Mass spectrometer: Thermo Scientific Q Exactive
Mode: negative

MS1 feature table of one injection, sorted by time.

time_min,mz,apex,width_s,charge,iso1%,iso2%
6.57,749.003,5.7e4,37,-,-,-
6.57,747.670,5.5e4,19,-,-,-
6.59,137.083,1.3e5,23,-,-,-
6.59,168.137,7.8e4,30,-,-,-
6.59,141.030,7.6e4,30,-,-,-
6.59,143.028,7.4e4,13,-,-,-
6.59,179.094,7.1e4,21,-,-,-
6.59,837.673,5.4e4,23,-,-,-
6.61,555.323,5.0e4,40,-,-,-
6.61,693.669,4.8e4,21,-,-,-
6.61,464.486,4.4e4,19,-,-,-
6.61,118.001,4.0e4,23,-,-,-
6.64,203.052,2.2e5,21,-,-,-
6.64,218.934,5.4e4,44,-,-,-
6.64,108.057,4.3e4,14,-,-,-
6.66,165.078,3.5e5,23,1,11,-
6.66,916.511,7.4e4,29,-,-,-
6.66,891.009,7.3e4,27,2,63,-
6.66,70.927,7.2e4,23,-,-,-
6.66,142.919,6.6e4,23,-,-,-
6.66,676.002,5.7e4,43,-,-,-
6.66,187.039,5.4e4,50,-,-,-
6.69,481.323,2.3e5,30,-,-,-
6.69,873.341,1.7e5,36,-,-,-
6.69,220.031,1.5e5,47,-,-,-
6.69,604.332,9.0e4,29,-,-,-
6.69,925.012,7.2e4,29,-,-,-
6.69,870.679,4.8e4,42,-,-,-
6.69,273.484,3.9e4,16,-,-,-
6.71,106.041,4.3e5,6,-,-,-
6.71,785.004,2.7e5,59,-,-,-
6.71,221.041,7.1e4,52,-,-,-
6.71,251.115,6.1e4,20,-,-,-
6.71,148.953,4.5e4,13,-,-,-
6.71,590.657,4.4e4,14,-,-,-
6.71,312.172,4.0e4,10,-,-,-
6.71,585.998,3.9e4,9,-,-,-
6.73,787.001,1.1e5,72,-,-,-
6.73,730.669,9.3e4,26,-,-,-
6.73,495.663,8.4e4,20,-,-,-
6.73,328.983,8.1e4,60,-,-,-
6.73,748.336,5.9e4,32,-,-,-
6.73,329.153,4.9e4,11,-,-,-
6.73,331.979,3.8e4,11,-,-,-
6.76,802.671,1.3e5,27,-,-,-
6.76,695.001,9.0e4,43,-,-,-
6.76,424.991,6.5e4,13,-,-,-
6.76,945.510,5.5e4,10,-,-,-
6.76,699.327,4.5e4,31,-,-,-
6.78,874.008,1.4e5,27,-,-,-
6.78,768.001,1.4e5,23,-,-,-
6.78,643.661,1.0e5,34,-,-,-
6.78,367.244,3.8e4,7,-,-,-
6.80,319.241,5.2e4,53,-,-,-
6.83,677.666,1.1e5,19,-,-,-
6.83,442.659,4.3e4,14,-,-,-
6.85,730.004,1.6e5,56,-,-,-
6.85,149.024,7.5e4,99,-,-,-
6.85,840.502,4.2e4,14,-,-,-
6.88,296.617,1.1e5,6,-,-,-
6.88,639.667,1.1e5,21,-,-,-
6.88,249.978,4.5e4,21,-,-,-
6.90,606.329,1.4e5,13,-,-,-
6.90,728.005,9.0e4,66,-,-,-
6.90,555.322,8.8e4,16,-,-,-
6.90,891.008,7.9e4,10,-,-,-
6.90,572.990,7.7e4,26,-,-,-
6.90,799.343,6.8e4,20,-,-,-
6.92,839.338,2.1e5,27,-,-,-
6.92,518.655,1.7e5,26,3,84,-
6.92,274.483,1.7e5,76,-,-,-
6.92,658.001,1.6e5,13,-,-,-
6.92,946.009,1.6e5,18,-,-,-
6.92,241.031,1.6e5,14,-,-,-
6.92,782.341,1.4e5,59,-,-,-
6.92,493.485,1.3e5,27,-,-,-
6.92,800.674,1.3e5,47,-,-,-
6.92,872.010,1.2e5,51,-,-,-
6.92,479.326,1.2e5,26,-,-,-
6.92,837.507,1.2e5,37,-,-,-
6.92,606.994,1.1e5,24,-,-,-
6.92,834.678,1.0e5,21,-,-,-
6.92,607.660,9.5e4,39,-,-,-
6.92,461.658,9.1e4,19,-,-,-
6.92,678.997,9.1e4,51,-,-,-
6.92,624.663,6.5e4,19,-,-,-
6.92,243.028,6.5e4,9,-,-,-
6.95,695.999,3.8e5,47,-,-,-
6.95,836.675,3.3e5,27,-,-,-
6.95,438.485,3.2e5,72,-,-,-
6.95,426.988,2.8e5,50,-,-,-
6.95,514.994,2.0e5,74,-,-,-
6.95,501.653,1.9e5,14,-,-,-
6.95,766.004,1.8e5,13,-,-,-
6.95,192.067,1.6e5,16,-,-,-
6.95,462.324,1.5e5,11,-,-,-
6.95,386.481,1.3e5,27,-,-,-
6.95,840.669,1.3e5,16,-,-,-
6.95,660.663,1.3e5,14,-,-,-
6.95,678.331,1.1e5,40,-,-,-
6.95,836.508,1.0e5,36,-,-,-
6.95,804.002,9.4e4,33,-,-,-
6.95,586.664,9.3e4,43,-,-,-
6.95,980.013,9.0e4,14,-,-,-
6.95,804.667,8.7e4,26,-,-,-
6.95,819.672,7.5e4,10,-,-,-
6.95,945.344,7.4e4,79,-,-,-
6.95,691.339,6.8e4,31,-,-,-
6.95,836.343,6.7e4,33,-,-,-
6.95,982.009,6.5e4,19,-,-,-
6.95,355.485,6.1e4,67,-,-,-
6.95,943.513,5.0e4,7,-,-,-
6.97,178.051,3.4e5,4,-,-,-
6.97,275.481,2.9e5,60,-,-,-
6.97,513.996,2.8e5,80,-,-,-
6.97,487.494,2.7e5,49,-,-,-
6.97,783.007,2.5e5,27,-,-,-
6.97,428.320,2.4e5,60,-,-,-
6.97,408.655,1.7e5,11,-,-,-
6.97,872.675,1.6e5,11,-,-,-
6.97,496.328,1.6e5,17,-,-,-
6.97,874.673,1.5e5,46,-,-,-
6.97,786.335,1.3e5,26,-,-,-
6.97,640.333,1.3e5,40,-,-,-
6.97,728.670,1.2e5,9,3,68,-
6.97,642.996,1.1e5,40,-,-,-
6.97,692.005,1.1e5,59,-,-,-
6.97,781.009,9.7e4,47,-,-,-
6.97,839.504,9.5e4,44,-,-,-
6.97,196.064,9.3e4,54,-,-,-
6.97,657.335,9.2e4,14,-,-,-
6.97,731.002,8.6e4,26,3,140,-
6.97,194.976,8.6e4,29,-,-,-
6.97,329.982,8.5e4,34,-,-,-
6.97,356.483,8.5e4,30,-,-,-
6.97,800.008,8.4e4,56,-,-,-
6.97,764.008,8.0e4,41,-,-,-
6.97,494.484,7.3e4,14,-,-,-
6.97,929.006,5.9e4,13,-,-,-
6.97,924.345,5.7e4,16,-,-,-
6.97,821.004,5.6e4,11,-,-,-
6.99,332.479,4.4e5,36,-,-,-
6.99,146.967,3.9e5,39,-,-,-
6.99,836.010,3.7e5,99,-,-,-
6.99,276.480,3.4e5,27,-,-,-
6.99,500.988,3.4e5,30,-,-,-
6.99,427.654,3.3e5,46,-,-,-
6.99,693.336,3.3e5,46,1,24,-
6.99,623.997,3.2e5,17,1,61,48
6.99,445.988,3.0e5,53,-,-,-
6.99,172.098,2.9e5,11,-,-,-
6.99,380.489,2.8e5,21,-,-,-
6.99,434.491,2.8e5,59,-,-,-
6.99,463.655,2.3e5,14,-,-,-
6.99,480.657,2.2e5,40,-,-,-
6.99,300.984,2.2e5,21,-,-,-
6.99,277.478,2.1e5,29,-,-,-
6.99,326.488,2.1e5,34,-,-,-
6.99,595.498,2.0e5,111,-,-,-
6.99,443.991,2.0e5,44,-,-,-
6.99,481.989,1.9e5,26,-,-,-
6.99,413.981,1.8e5,29,-,-,-
6.99,406.991,1.7e5,33,-,-,-
6.99,802.005,1.7e5,20,-,-,-
6.99,640.999,1.6e5,44,-,-,-
6.99,587.329,1.6e5,16,-,-,-
6.99,765.339,1.6e5,16,-,-,-
6.99,304.978,1.6e5,43,-,-,-
6.99,801.340,1.6e5,13,-,-,-
6.99,459.995,1.5e5,14,-,-,-
6.99,658.666,1.5e5,26,-,-,-
6.99,568.996,1.5e5,108,-,-,-
6.99,482.654,1.4e5,17,-,-,-
6.99,541.496,1.4e5,49,-,-,-
6.99,410.652,1.3e5,27,-,-,-
6.99,464.321,1.3e5,46,-,-,-
6.99,360.977,1.3e5,31,-,-,-
6.99,764.673,1.2e5,36,-,-,-
6.99,514.661,1.2e5,34,-,-,-
6.99,443.325,1.2e5,36,-,-,-
6.99,278.477,1.2e5,10,-,-,-
6.99,588.661,1.2e5,27,-,-,-
6.99,571.992,1.1e5,37,-,-,-
6.99,502.319,1.1e5,10,-,-,-
6.99,661.329,1.1e5,19,-,-,-
6.99,605.664,1.1e5,14,-,-,-
6.99,676.335,1.1e5,46,-,-,-
6.99,926.345,1.0e5,11,-,-,-
6.99,534.325,1.0e5,13,-,-,-
6.99,141.973,1.0e5,20,-,-,-
6.99,447.984,1.0e5,14,-,-,-
6.99,392.319,1.0e5,33,-,-,-
6.99,675.003,9.6e4,13,1,66,-
6.99,468.980,9.4e4,17,-,-,-
6.99,928.340,9.3e4,26,-,-,-
6.99,871.344,9.1e4,47,-,-,-
6.99,980.679,9.0e4,31,-,-,-
6.99,143.970,8.7e4,30,-,-,-
6.99,927.675,8.5e4,34,-,-,-
6.99,918.508,8.1e4,33,-,-,-
6.99,639.001,8.1e4,11,-,-,-
6.99,390.988,7.9e4,10,-,-,-
6.99,129.940,7.2e4,50,-,-,-
6.99,917.510,6.8e4,75,-,-,-
7.02,110.917,4.2e5,47,-,-,-
7.02,694.002,4.2e5,51,-,-,-
7.02,252.974,3.9e5,53,-,-,-
7.02,352.989,3.8e5,27,-,-,-
7.02,445.322,3.7e5,40,-,-,-
7.02,837.008,3.5e5,13,3,97,-
7.02,551.328,3.3e5,36,-,-,-
7.02,444.656,3.3e5,27,-,-,-
7.02,385.482,3.2e5,18,-,-,-
7.02,552.659,3.2e5,39,-,-,-
7.02,516.658,3.1e5,46,3,119,-
7.02,692.671,2.9e5,13,1,22,-
7.02,551.994,2.9e5,57,-,-,-
7.02,838.672,2.9e5,47,3,94,-
7.02,553.325,2.8e5,46,-,-,-
7.02,496.994,2.7e5,59,1,20,-
7.02,543.493,2.7e5,37,-,-,-
7.02,426.323,2.7e5,26,-,-,-
7.02,428.985,2.7e5,21,-,-,-
7.02,446.653,2.6e5,37,-,-,-
7.02,597.495,2.6e5,108,-,-,-
7.02,785.669,2.5e5,13,-,-,-
7.02,553.991,2.5e5,14,-,-,-
7.02,622.998,2.4e5,17,-,-,-
7.02,515.327,2.3e5,41,-,-,-
7.02,783.672,2.3e5,14,-,-,-
7.02,447.319,2.2e5,16,-,-,-
7.02,519.987,2.2e5,49,-,-,-
7.02,697.996,2.2e5,6,-,-,-
7.02,550.662,2.1e5,36,-,-,-
7.02,598.493,2.1e5,16,-,-,-
7.02,542.494,2.1e5,49,-,-,-
7.02,359.979,2.1e5,47,-,-,-
7.02,544.491,2.0e5,29,-,-,-
7.02,439.484,1.9e5,47,1,33,-
7.02,405.992,1.9e5,31,-,-,-
7.02,569.995,1.8e5,14,-,-,-
7.02,677.000,1.8e5,60,1,35,-
7.02,458.996,1.8e5,30,-,-,-
7.02,659.332,1.7e5,21,-,-,-
7.02,479.992,1.7e5,40,-,-,-
7.02,641.664,1.6e5,40,-,-,-
7.02,803.336,1.6e5,17,-,-,-
7.02,642.330,1.6e5,21,-,-,-
7.02,766.670,1.5e5,37,-,-,-
7.02,307.974,1.5e5,79,-,-,-
7.02,570.993,1.5e5,60,-,-,-
7.02,659.998,1.5e5,41,-,-,-
7.02,604.997,1.5e5,16,-,-,-
7.02,178.950,1.4e5,47,-,-,-
7.02,411.318,1.4e5,11,-,-,-
7.02,433.492,1.4e5,16,-,-,-
7.02,767.336,1.4e5,27,-,-,-
7.02,429.651,1.3e5,37,-,-,-
7.02,587.995,1.3e5,40,-,-,-
7.02,835.010,1.2e5,29,3,130,-
7.02,549.997,1.2e5,24,-,-,-
7.02,554.657,1.2e5,46,-,-,-
7.02,942.015,1.1e5,67,1,88,-
7.02,196.973,1.1e5,37,-,-,-
7.02,483.320,1.0e5,29,-,-,-
7.02,781.675,9.8e4,53,3,127,-
7.02,604.332,9.5e4,9,-,-,-
7.02,875.338,9.4e4,46,-,-,-
7.02,499.324,9.4e4,29,-,-,-
7.02,176.953,9.2e4,43,-,-,-
7.02,589.327,9.0e4,47,-,-,-
7.02,546.488,8.7e4,23,-,-,-
7.02,927.011,8.6e4,26,-,-,-
7.02,947.008,8.6e4,23,-,-,-
7.02,534.991,8.5e4,33,-,-,-
7.02,391.653,8.5e4,27,-,-,-
7.02,841.335,8.3e4,16,-,-,-
7.02,357.482,7.5e4,46,-,-,-
7.02,330.980,7.4e4,23,-,-,-
7.02,231.953,7.4e4,54,-,-,-
7.02,430.317,6.9e4,59,-,-,-
7.02,180.947,6.2e4,31,-,-,-
7.02,589.992,6.1e4,20,-,-,-
7.02,566.998,6.0e4,18,-,-,-
7.02,201.967,6.0e4,105,-,-,-
7.04,159.066,4.4e5,10,-,-,-
7.04,121.033,3.6e5,11,-,-,-
7.04,193.070,3.4e5,11,-,-,-
7.04,102.020,3.1e5,13,-,-,-
7.04,112.999,2.6e5,14,-,-,-
7.04,596.497,2.5e5,17,-,-,-
7.04,203.042,2.3e5,10,-,-,-
7.04,622.000,2.0e5,39,-,-,-
7.04,944.012,1.6e5,72,1,81,-
7.04,333.477,1.5e5,16,-,-,-
7.04,130.051,1.4e5,17,-,-,-
7.04,599.492,1.4e5,17,-,-,-
7.04,105.019,1.3e5,13,-,-,-
7.04,425.657,1.3e5,47,-,-,-
7.04,105.030,1.1e5,9,-,-,-
7.04,120.049,1.0e5,11,-,-,-
7.04,981.344,8.4e4,26,-,-,-
7.04,365.247,7.8e4,110,-,-,-
7.04,291.210,7.5e4,40,-,-,-
7.04,157.050,7.2e4,19,-,-,-
7.04,90.011,6.8e4,7,-,-,-
7.04,147.049,6.7e4,9,-,-,-
7.04,221.053,6.2e4,49,-,-,-
7.04,756.505,5.2e4,8,-,-,-
7.07,329.093,3.2e5,13,-,-,-
7.07,208.065,3.0e5,7,-,-,-
7.07,138.067,1.6e5,10,-,-,-
7.07,784.005,1.4e5,47,3,150,-
7.07,126.031,1.3e5,24,-,-,-
7.07,122.045,1.3e5,10,-,-,-
7.07,201.113,1.2e5,13,-,-,-
7.07,174.105,1.1e5,16,-,-,-
7.07,567.998,1.1e5,46,-,-,-
7.07,621.001,9.7e4,18,-,-,-
7.07,758.503,7.4e4,24,-,-,-
7.09,198.954,3.7e5,37,-,-,-
7.09,103.040,3.7e5,11,-,-,-
7.09,88.004,3.5e5,19,-,-,-
7.09,165.078,1.9e5,16,-,-,-
7.09,146.867,1.9e5,14,-,-,-
7.09,198.934,1.0e5,16,-,-,-
7.09,112.040,7.8e4,13,-,-,-
7.09,118.051,6.6e4,29,-,-,-
7.09,183.999,6.4e4,6,-,-,-
7.09,91.031,5.9e4,13,-,-,-
7.09,170.082,5.8e4,16,-,-,-
7.11,96.922,4.2e5,21,-,-,-
7.11,87.009,3.4e5,55,-,-,-
7.11,144.870,1.9e5,14,-,-,-
7.11,98.025,1.7e5,50,-,-,-
7.11,108.902,1.5e5,13,-,-,-
7.11,200.932,1.4e5,16,-,-,-
7.11,137.024,1.2e5,62,-,-,-
7.11,127.015,1.1e5,141,-,-,-
7.11,117.056,1.0e5,46,-,-,-
7.11,110.899,1.0e5,20,-,-,-
7.11,185.082,9.5e4,17,-,-,-
7.11,197.958,9.3e4,18,-,-,-
7.11,137.083,9.2e4,11,-,-,-
7.11,186.113,8.3e4,10,-,-,-
7.11,171.066,7.8e4,39,-,-,-
7.11,76.031,6.5e4,22,-,-,-
7.11,163.040,6.4e4,21,-,-,-
7.11,115.041,6.1e4,10,-,-,-
7.11,159.102,4.5e4,38,-,-,-
7.11,107.053,4.4e4,7,-,-,-
7.14,179.038,2.8e5,6,-,-,-
7.14,128.892,2.0e5,9,-,-,-
7.14,130.889,2.0e5,10,-,-,-
7.14,164.072,1.9e5,24,-,-,-
7.14,158.061,1.6e5,30,-,-,-
7.14,131.071,1.2e5,75,-,-,-
7.14,252.942,1.1e5,11,-,-,-
7.14,122.025,9.0e4,11,-,-,-
7.14,335.125,8.5e4,11,-,-,-
7.14,174.964,6.2e4,7,-,-,-
7.14,254.939,6.1e4,9,-,-,-
7.14,232.925,6.0e4,23,-,-,-
7.14,156.067,5.2e4,64,-,-,-
7.14,259.921,4.2e4,11,-,-,-
7.16,169.070,4.1e5,13,-,-,-
7.16,138.056,3.8e5,13,-,-,-
7.16,258.921,3.0e5,14,-,-,-
7.16,144.045,2.0e5,59,-,-,-
7.16,171.103,2.0e5,208,-,-,-
7.16,218.093,1.8e5,57,1,13,-
7.16,128.999,1.7e5,17,-,-,-
7.16,464.302,1.6e5,10,-,-,-
7.16,130.996,1.2e5,17,-,-,-
7.16,323.011,1.1e5,7,-,-,-
7.16,329.923,9.9e4,11,-,-,-
7.16,86.025,9.4e4,78,-,-,-
7.16,136.040,8.9e4,35,-,-,-
7.16,278.975,8.8e4,6,-,-,-
7.16,132.886,8.4e4,7,-,-,-
7.16,222.991,7.7e4,7,-,-,-
7.16,126.904,7.5e4,20,-,-,-
7.16,257.925,7.2e4,10,-,-,-
7.16,300.968,7.1e4,6,-,-,-
7.16,120.045,7.0e4,20,-,-,-
7.16,168.832,6.7e4,9,-,-,-
7.16,167.997,6.0e4,10,-,-,-
7.16,116.080,5.8e4,75,-,-,-
7.16,208.061,5.0e4,6,-,-,-
7.16,80.965,4.8e4,9,-,-,-
7.16,128.901,4.6e4,19,-,-,-
7.16,222.968,4.5e4,13,-,-,-
7.16,160.040,4.4e4,11,-,-,-
7.16,171.056,4.2e4,14,-,-,-
7.16,157.062,4.1e4,7,-,-,-
7.16,107.050,4.1e4,39,-,-,-
7.16,134.025,4.0e4,97,-,-,-
7.18,129.092,3.3e5,125,1,8,-
7.18,173.004,2.9e5,13,-,-,-
7.18,236.045,2.7e5,11,-,-,-
